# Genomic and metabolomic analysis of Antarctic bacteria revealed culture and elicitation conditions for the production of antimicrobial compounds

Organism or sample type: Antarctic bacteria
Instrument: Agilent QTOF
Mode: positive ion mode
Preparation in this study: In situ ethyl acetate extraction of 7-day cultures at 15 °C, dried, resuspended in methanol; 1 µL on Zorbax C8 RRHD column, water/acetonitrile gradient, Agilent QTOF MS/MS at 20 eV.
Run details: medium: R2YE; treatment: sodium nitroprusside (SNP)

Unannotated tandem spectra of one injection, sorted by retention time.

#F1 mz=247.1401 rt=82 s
Big peaks: 220.116 / 219.115 / 174.089 / 121.052 / 120.046 / 72.053 | Mid-size peaks: 232.134 / 230.075 / 222.073 / 221.065 / 215.089 / 202.086 / 165.033 / 163.051 / 153.027 / 146.080 / 132.045 / 130.031 / 103.027 / 84.018 / 83.017 / 60.999 | Small peaks: 233.087 / 207.111 / 206.005 / 204.099 / 203.094 / 151.012

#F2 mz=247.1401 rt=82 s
Big peaks: 164.058 / 120.048 | Mid-size peaks: 178.050 / 177.042 / 173.044 / 173.017 / 167.020 / 163.052 / 155.033 / 149.983 / 135.035 / 134.979 / 133.040 / 126.018 / 121.049 / 119.038 / 112.998 / 110.042 / 105.035 / 103.020 / 100.042 / 91.025 / 82.037 / 81.002 / 79.024 / 77.009 / 72.050 / 69.008

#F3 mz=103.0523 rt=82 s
Big peaks: 77.009 / 50.997 | Mid-size peaks: 78.003 | Small peaks: 79.025 / 78.011 / 60.053 / 51.991

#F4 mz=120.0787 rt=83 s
Big peaks: 107.038 / 104.988 / 103.028 / 93.037 / 91.021 / 77.007 / 55.028 | Mid-size peaks: 104.027

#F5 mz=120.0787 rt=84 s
Big peaks: 77.009 / 66.999 / 65.012 / 50.998 / 50.982 | Mid-size peaks: 94.007 / 91.021 / 78.007 / 68.948 / 68.020 / 67.022 / 58.042 | Small peaks: 53.020

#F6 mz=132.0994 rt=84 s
Big peaks: 86.067 / 77.007 / 60.054 / 59.046 / 58.040 | Mid-size peaks: 118.027 / 114.968 / 108.011 / 107.055 / 107.014 / 106.031 / 104.025 / 91.022 / 79.023 / 72.999 / 69.039 / 65.010 | Small peaks: 115.020 / 104.950 / 84.981 / 78.003 / 74.029 / 73.996 / 68.022 / 66.003 / 56.020

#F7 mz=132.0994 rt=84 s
Big peaks: 58.038 | Mid-size peaks: 77.010 / 59.042 / 50.996 | Small peaks: 130.031 / 91.023 / 89.008 / 80.021 / 78.012 / 66.006 / 62.993 / 60.052 / 57.031 / 54.992 / 54.007

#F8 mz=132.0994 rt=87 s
Big peaks: 132.101 / 86.096 | Mid-size peaks: 87.099 | Small peaks: 117.073 / 113.129 / 108.078 / 108.040 / 107.058 / 106.068 / 106.009 / 91.051 / 86.002 / 79.052 / 73.026

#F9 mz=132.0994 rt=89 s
Big peaks: 58.065 | Mid-size peaks: 77.037 / 65.037 / 53.036 | Small peaks: 117.054 / 104.045 / 96.052 / 91.052 / 90.049 / 89.037 / 86.002 / 79.049 / 78.040 / 70.025 / 66.038 / 60.077 / 59.072 / 56.051 / 51.021

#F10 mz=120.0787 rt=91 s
Big peaks: 91.023 / 77.009 / 50.997 | Mid-size peaks: 65.010 | Small peaks: 118.034 / 103.021 / 102.015 / 93.037 / 92.026 / 78.015 / 74.992 / 66.999 / 53.010

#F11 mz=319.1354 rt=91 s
Big peaks: 273.096 | Mid-size peaks: 274.097 / 205.033 / 188.005 | Small peaks: 306.933 / 302.114 / 292.061 / 289.110 / 276.010 / 275.003 / 272.337 / 231.051 / 219.037 / 217.032 / 207.038 / 206.017 / 191.090 / 160.015 / 111.049 / 62.951

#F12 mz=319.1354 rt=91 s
Big peaks: 274.101 / 273.100 / 205.034 / 188.008 / 160.014 | Mid-size peaks: 292.163 / 275.097 / 217.037 / 206.039 / 120.046 / 69.042 | Small peaks: 265.021 / 262.090 / 262.044 / 257.086 / 255.088 / 251.039 / 238.080 / 233.033 / 220.052 / 218.086 / 204.199 / 190.088 / 187.026 / 182.040 / 176.068 / 135.047 / 127.051

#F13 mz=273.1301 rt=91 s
Big peaks: 217.031 / 205.037 / 188.008 / 160.011 | Mid-size peaks: 257.092 / 230.051 / 206.033 / 202.063 / 200.065 / 195.011 / 189.011 / 182.789 / 146.023 / 132.026 / 120.998 / 69.041 | Small peaks: 248.036 / 246.111 / 246.019 / 228.090 / 219.109 / 162.029 / 157.038 / 128.986 / 120.046

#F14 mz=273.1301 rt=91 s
Big peaks: 161.017 / 160.013 / 118.004 / 105.014 | Mid-size peaks: 203.053 / 200.026 / 167.040 / 165.994 / 161.035 / 159.059 / 157.064 / 145.046 / 144.040 / 134.030 / 133.006 / 132.020 / 122.048 / 121.044 / 120.011 / 115.019 / 103.024 / 96.954 / 94.999 / 94.031 | Small peaks: 133.053 / 130.023 / 80.020 / 54.959

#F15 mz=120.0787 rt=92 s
Big peaks: 103.020 / 84.012 | Mid-size peaks: 102.020 / 94.031 / 93.037 / 91.025 / 80.898 / 79.026 / 68.024 / 55.026 | Small peaks: 67.024

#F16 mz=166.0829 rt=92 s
Big peaks: 150.020 / 120.048 | Mid-size peaks: 141.053 / 140.033 / 131.016 / 126.021 / 122.060 / 81.003 | Small peaks: 166.085 / 164.208 / 151.050 / 151.027 / 150.057 / 148.988 / 148.078 / 141.023 / 139.075 / 139.010 / 138.041 / 138.023 / 124.044 / 122.024 / 102.021 / 99.002 / 94.031 / 68.018 / 67.027 / 53.010

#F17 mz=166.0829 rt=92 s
Big peaks: 150.021 / 126.021 / 122.027 / 81.002 | Mid-size peaks: 140.015 / 120.048 / 95.020 / 94.034 / 55.026 | Small peaks: 151.023 / 141.019 / 124.004 / 123.987 / 123.029 / 121.050 / 108.980 / 108.047 / 108.011 / 103.023 / 100.001 / 98.993 / 80.019 / 79.023 / 73.001 / 69.004 / 68.021 / 67.024 / 56.021

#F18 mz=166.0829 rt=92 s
Big peaks: 94.036 / 77.009 / 67.985 / 55.027 / 53.012 | Mid-size peaks: 141.040 / 139.018 / 139.005 / 113.006 / 109.991 / 104.015 / 103.021 / 93.027 / 89.008 / 83.006 / 82.008 / 81.038 / 80.020 / 79.985 / 70.035 / 69.005 / 68.966 / 68.021 / 67.024 / 62.995 / 56.023 / 54.991 / 50.997

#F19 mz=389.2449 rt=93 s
Big peaks: 334.080 / 313.155 / 303.069 / 297.027 / 285.058 / 239.033 / 234.062 / 217.078 / 217.059 / 217.036 / 204.065 / 200.089 / 189.955 / 175.080 / 174.089 / 158.006 / 150.066 / 130.028 / 125.022 / 120.044 / 118.038 / 114.019 / 111.015 / 99.067 / 93.037 / 84.049 / 70.036 / 58.044

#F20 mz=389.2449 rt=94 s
Big peaks: 389.250 | Mid-size peaks: 151.071 | Small peaks: 372.252 / 371.209 / 371.143 / 354.221 / 346.120 / 345.151 / 324.120 / 294.123 / 290.130 / 278.159 / 271.136 / 259.063 / 242.187 / 239.085 / 234.092 / 215.031 / 205.131 / 195.060 / 189.050 / 189.013 / 169.049 / 159.006 / 152.081 / 143.013 / 111.087 / 107.989

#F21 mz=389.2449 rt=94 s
Big peaks: 354.024 / 275.071 / 272.071 / 248.114 / 234.123 / 232.096 / 231.076 / 226.114 / 221.104 / 213.150 / 190.120 / 181.071 / 177.144 / 173.115 / 170.090 / 166.127 / 161.102 / 147.045 / 137.025 / 134.982 / 132.083 / 124.039 / 120.077 / 107.049 / 99.090 / 91.050 / 84.081 / 57.054

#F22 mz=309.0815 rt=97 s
Big peaks: 309.085 / 293.092 / 292.085 / 291.072 / 197.124 | Mid-size peaks: 291.089 / 282.148 / 281.180 / 281.133 / 267.075 / 266.112 / 265.175 / 263.174 / 263.079 / 238.114 / 236.022 / 233.165 / 208.133 / 194.138 / 194.120 / 187.081 / 179.106 / 170.114 / 154.044 / 150.085 / 141.012 / 110.095 / 95.085

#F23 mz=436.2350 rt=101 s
Big peaks: 436.238 | Small peaks: 420.188 / 419.145 / 418.133 / 409.216 / 407.245 / 380.185 / 377.235 / 340.189 / 327.136 / 321.171 / 321.145 / 309.121 / 308.185 / 306.089 / 293.179 / 292.078 / 280.032 / 278.152 / 277.140 / 273.116 / 265.117 / 235.103 / 214.080 / 198.094 / 194.045 / 191.177 / 70.061

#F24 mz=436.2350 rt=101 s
Big peaks: 436.240 | Small peaks: 434.222 / 419.234 / 418.227 / 393.073 / 392.138 / 380.179 / 379.173 / 378.076 / 373.180 / 355.651 / 352.105 / 322.118 / 313.179 / 296.081 / 294.115 / 274.037 / 265.109 / 238.134 / 237.151 / 237.128 / 198.074 / 181.106 / 180.098 / 152.033 / 151.037 / 142.068 / 138.087

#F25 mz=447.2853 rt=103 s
Big peaks: 433.198 / 430.104 / 403.264 / 307.204 / 272.090 / 236.094 / 233.120 / 229.155 / 229.084 / 116.075 | Mid-size peaks: 431.137 / 422.266 / 406.103 / 402.099 / 386.181 / 349.208 / 336.113 / 322.156 / 319.058 / 318.151 / 302.091 / 288.104 / 287.173 / 199.032 / 181.046 / 178.955 / 93.867 / 67.012

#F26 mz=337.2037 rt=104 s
Big peaks: 322.175 / 322.043 / 321.096 / 311.197 / 305.104 / 305.056 / 298.184 / 296.118 / 291.799 / 291.175 / 282.975 / 279.151 / 277.107 / 252.150 / 228.001 / 226.124 / 219.206 / 208.148 / 208.093 / 201.090 / 194.116 / 190.118 / 190.045 / 173.089 / 159.119 / 118.037 / 97.007 / 87.042

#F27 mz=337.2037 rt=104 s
Big peaks: 305.059 / 254.029 / 222.075 / 221.116 / 208.093 / 73.045 | Mid-size peaks: 305.097 / 304.307 / 304.081 / 277.100 / 262.170 / 254.125 / 251.168 / 251.113 / 250.183 / 245.139 / 239.070 / 238.135 / 224.141 / 219.180 / 192.073 / 179.117 / 149.132 / 147.087 / 141.074 / 138.055 / 131.048 / 62.979

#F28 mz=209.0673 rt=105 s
Big peaks: 209.070 / 181.075 | Mid-size peaks: 154.062 | Small peaks: 186.124 / 183.909 / 183.074 / 182.074 / 182.057 / 170.057 / 155.097 / 155.071 / 153.099 / 153.071 / 153.052 / 152.127 / 149.131 / 142.048 / 140.102 / 136.110 / 129.058 / 128.049 / 127.049 / 125.019 / 123.029 / 100.037 / 97.011 / 70.066 / 67.051

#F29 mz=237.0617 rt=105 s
Big peaks: 210.073 / 209.069 | Mid-size peaks: 237.065 | Small peaks: 228.083 / 227.077 / 221.078 / 219.149 / 211.045 / 194.149 / 181.076 / 156.038 / 154.059 / 154.044 / 152.960 / 149.128 / 121.026 / 111.000 / 107.046 / 98.014

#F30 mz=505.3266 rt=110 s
Big peaks: 505.333 | Mid-size peaks: 341.141 / 230.140 / 230.047 / 156.038 | Small peaks: 488.197 / 480.105 / 476.283 / 475.186 / 466.188 / 465.158 / 423.117 / 394.185 / 389.143 / 371.218 / 363.188 / 343.161 / 334.135 / 315.132 / 298.186 / 291.034 / 249.112 / 247.059 / 230.068 / 205.061 / 189.004 / 162.103 / 116.013

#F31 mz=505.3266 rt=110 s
Big peaks: 487.185 / 363.113 / 346.175 / 334.068 / 329.164 / 307.198 / 303.170 / 286.101 / 261.130 / 251.096 / 249.123 / 239.086 / 238.050 / 230.070 / 230.052 / 226.182 / 201.076 / 184.113 / 182.086 / 176.069 / 153.055 / 152.142 | Mid-size peaks: 462.216 / 451.320 / 443.240 / 383.718 / 151.063 / 72.078

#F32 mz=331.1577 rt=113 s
Big peaks: 331.157 | Mid-size peaks: 324.693 / 313.256 / 313.153 / 304.186 / 270.117 / 269.123 / 267.102 / 229.095 / 207.106 / 183.990 / 174.053 / 163.069 | Small peaks: 315.076 / 314.144 / 304.128 / 300.112 / 291.034 / 289.079 / 288.180 / 288.141 / 272.098 / 233.072 / 231.108 / 197.084 / 151.093 / 146.061 / 144.077

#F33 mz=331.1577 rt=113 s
Big peaks: 263.116 / 260.113 / 257.081 / 257.002 / 248.163 / 242.133 / 234.087 / 227.088 / 213.035 / 204.077 / 196.120 / 188.048 / 174.087 / 171.083 / 163.054 / 162.050 / 149.019 / 148.104 / 137.015 / 125.017 / 117.053 / 117.039 / 114.957 / 108.088 / 107.083 / 91.052 / 69.069 / 57.071

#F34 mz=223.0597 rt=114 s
Big peaks: 223.062 / 208.030 / 207.035 | Mid-size peaks: 209.029 / 184.203 / 119.085 | Small peaks: 211.004 / 196.131 / 196.066 / 195.091 / 192.974 / 191.008 / 180.089 / 180.059 / 179.085 / 169.056 / 163.977 / 156.045 / 155.081 / 144.056 / 133.016 / 115.000 / 112.074 / 110.095

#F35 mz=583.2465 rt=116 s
Big peaks: 583.253 | Small peaks: 569.402 / 569.369 / 549.296 / 540.267 / 496.202 / 495.221 / 479.165 / 476.114 / 470.248 / 412.125 / 410.210 / 404.246 / 371.204 / 339.099 / 337.103 / 335.234 / 304.163 / 296.091 / 283.085 / 273.204 / 263.151 / 256.304 / 251.114 / 250.096 / 242.280 / 223.109 / 154.083

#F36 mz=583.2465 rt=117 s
Big peaks: 531.287 / 458.159 / 453.308 / 436.214 / 337.137 / 251.117 / 211.078 / 157.125 / 101.095 | Mid-size peaks: 569.396 / 556.418 / 548.265 / 374.184 / 355.227 / 351.098 / 343.121 / 327.150 / 308.123 / 283.052 / 276.105 / 227.083 / 222.068 / 191.088 / 171.065 / 151.081 / 117.091 / 115.077 / 87.043

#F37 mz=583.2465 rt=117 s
Big peaks: 554.210 / 496.203 / 495.197 / 344.126 / 343.130 / 280.141 / 240.129 / 237.097 / 193.101 / 57.035 | Mid-size peaks: 568.220 / 567.262 / 566.230 / 553.216 / 509.221 / 357.150 / 305.111 / 304.111 / 284.110 / 263.118 / 252.142 / 252.118 / 251.129 / 251.116 / 239.113 / 201.087 / 85.098 / 70.067

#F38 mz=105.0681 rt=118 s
Big peaks: 79.042 / 77.027 | Mid-size peaks: 103.042 / 51.012 | Small peaks: 80.045 / 78.029 / 65.026 / 53.027

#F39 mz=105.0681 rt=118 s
Big peaks: 77.027 / 51.012 | Mid-size peaks: 65.026 / 53.028 / 50.003 | Small peaks: 90.035 / 89.023 / 78.032 / 64.021 / 63.014 / 52.020

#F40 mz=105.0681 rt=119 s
Big peaks: 79.042 / 77.026 | Mid-size peaks: 91.039 / 80.043 / 78.020

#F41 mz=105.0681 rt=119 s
Big peaks: 77.026 | Mid-size peaks: 103.041 / 79.044 / 65.027 / 51.013 / 50.003 | Small peaks: 80.044 / 78.032 / 66.033 / 53.028

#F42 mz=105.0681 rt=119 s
Big peaks: 77.024 / 51.013 | Mid-size peaks: 67.044 / 50.003 | Small peaks: 89.027 / 75.007 / 63.012 / 62.003

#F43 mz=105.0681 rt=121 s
Big peaks: 77.035 / 51.021 | Mid-size peaks: 105.065 / 79.053 / 53.034 | Small peaks: 103.054 / 80.050 / 78.038 / 67.050 / 66.036 / 65.034 / 64.029 / 55.049 / 50.014

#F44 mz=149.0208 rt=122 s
Big peaks: 93.052 / 65.055 | Mid-size peaks: 121.049 / 66.059 | Small peaks: 122.049

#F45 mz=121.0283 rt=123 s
Big peaks: 93.052 / 65.055 | Small peaks: 94.058 / 93.078 / 82.081 / 81.085 / 80.076 / 66.058

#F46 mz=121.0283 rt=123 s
Big peaks: 65.055 | Mid-size peaks: 108.078 / 91.069 / 80.067 / 78.053 / 77.054 / 75.037 / 67.063 / 67.045 / 63.039 / 52.041 | Small peaks: 79.073 / 74.033 / 51.038

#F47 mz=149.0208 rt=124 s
Big peaks: 65.056 | Mid-size peaks: 93.050 / 66.057 / 55.069 / 52.049 | Small peaks: 92.068 / 77.060

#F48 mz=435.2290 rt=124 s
Big peaks: 351.165 / 349.304 / 342.337 / 321.179 / 321.150 / 275.123 / 221.101 / 207.156 / 163.132 / 151.094 / 59.075 | Mid-size peaks: 376.292 / 349.169 / 309.149 / 297.333 / 291.214 / 235.149 / 221.132 / 150.071 / 138.035 / 106.088

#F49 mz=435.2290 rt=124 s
Big peaks: 417.207 / 377.270 / 293.314 / 256.113 / 244.118 / 243.135 / 218.876 / 195.084 / 139.113 / 95.019 / 71.029 / 67.071 | Mid-size peaks: 391.068 / 376.277 / 335.064 / 321.297 / 293.203 / 286.104 / 262.057 / 245.221 / 223.240 / 211.170 / 210.105 / 156.124 / 91.070 / 71.093 / 57.089 | Small peaks: 325.145

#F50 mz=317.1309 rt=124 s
Big peaks: 300.175 / 289.249 / 261.146 / 261.094 / 257.150 / 249.107 / 228.117 / 224.124 / 221.185 / 221.158 / 205.107 / 179.023 / 158.117 / 151.088 / 109.083 / 85.082 | Mid-size peaks: 301.236 / 273.103 / 190.102 / 172.096 / 155.089

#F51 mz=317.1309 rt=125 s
Big peaks: 304.053 / 275.186 / 271.218 / 261.106 / 261.090 / 247.125 / 245.090 / 240.159 / 232.060 / 231.140 / 219.126 / 205.104 / 203.123 / 171.021 / 126.144 / 123.134 / 89.043 / 85.081 | Mid-size peaks: 302.804 / 301.201 / 246.037 / 230.085 / 151.097 / 99.099 / 93.089 / 81.085
